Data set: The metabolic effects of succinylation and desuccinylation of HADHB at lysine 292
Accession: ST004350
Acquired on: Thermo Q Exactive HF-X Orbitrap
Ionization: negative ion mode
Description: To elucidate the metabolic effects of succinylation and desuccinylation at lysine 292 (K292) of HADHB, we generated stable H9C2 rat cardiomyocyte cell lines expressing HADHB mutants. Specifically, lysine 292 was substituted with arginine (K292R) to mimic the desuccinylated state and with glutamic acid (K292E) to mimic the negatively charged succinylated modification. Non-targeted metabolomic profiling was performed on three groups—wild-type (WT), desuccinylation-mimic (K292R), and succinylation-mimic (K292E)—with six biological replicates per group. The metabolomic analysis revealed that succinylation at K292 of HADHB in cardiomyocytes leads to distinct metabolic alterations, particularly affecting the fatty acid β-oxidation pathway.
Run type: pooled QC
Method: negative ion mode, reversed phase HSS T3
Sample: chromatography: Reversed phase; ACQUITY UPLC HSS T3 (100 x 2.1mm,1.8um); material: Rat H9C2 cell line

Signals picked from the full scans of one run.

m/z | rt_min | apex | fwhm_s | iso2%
410.2989 | 5.47 | 6.0e5 | 3 | -
153.0549 | 5.47 | 4.3e5 | 9 | -
209.1180 | 5.49 | 2.5e6 | 10 | -
590.2007 | 5.49 | 2.3e6 | 4 | -
143.0492 | 5.49 | 1.8e6 | 5 | -
602.3114 | 5.49 | 1.1e6 | 13 | -
180.0295 | 5.49 | 1.1e6 | 10 | -
324.2174 | 5.49 | 6.0e5 | 6 | -
242.0792 | 5.49 | 5.3e5 | 12 | -
173.1169 | 5.50 | 4.4e6 | 6 | -
299.0259 | 5.50 | 2.0e6 | 23 | -
405.1036 | 5.50 | 5.2e5 | 11 | -
263.1281 | 5.51 | 4.4e6 | 3 | -
234.9754 | 5.51 | 4.3e6 | 64 | -
345.0468 | 5.51 | 1.9e6 | 16 | -
237.1493 | 5.51 | 4.5e5 | 4 | -
544.2651 | 5.51 | 4.3e5 | 12 | -
165.0910 | 5.52 | 2.3e6 | 5 | -
155.0008 | 5.52 | 2.2e6 | 83 | -
211.0964 | 5.52 | 1.2e6 | 5 | -
359.1651 | 5.52 | 1.2e6 | 7 | -
352.2241 | 5.52 | 8.3e5 | 4 | -
167.1067 | 5.52 | 6.1e5 | 5 | -
223.0171 | 5.52 | 5.7e5 | 6 | -
219.1387 | 5.52 | 4.7e5 | 4 | -
393.0448 | 5.52 | 4.3e5 | 10 | -
804.5714 | 5.52 | 4.3e5 | 10 | -
256.1910 | 5.54 | 3.8e6 | 4 | -
155.1064 | 5.54 | 2.2e6 | 6 | -
588.1882 | 5.54 | 8.3e5 | 5 | -
489.2113 | 5.54 | 6.2e5 | 13 | -
115.9196 | 5.54 | 5.6e5 | 35 | -
132.0293 | 5.54 | 5.3e5 | 25 | -
168.0459 | 5.54 | 5.2e5 | 12 | -
499.2917 | 5.54 | 5.1e5 | 5 | -
119.9458 | 5.54 | 4.5e5 | 12 | -
291.1239 | 5.55 | 4.2e6 | 4 | -
297.0882 | 5.55 | 2.6e6 | 5 | -
125.0233 | 5.55 | 2.1e6 | 8 | -
343.1146 | 5.55 | 1.4e6 | 3 | -
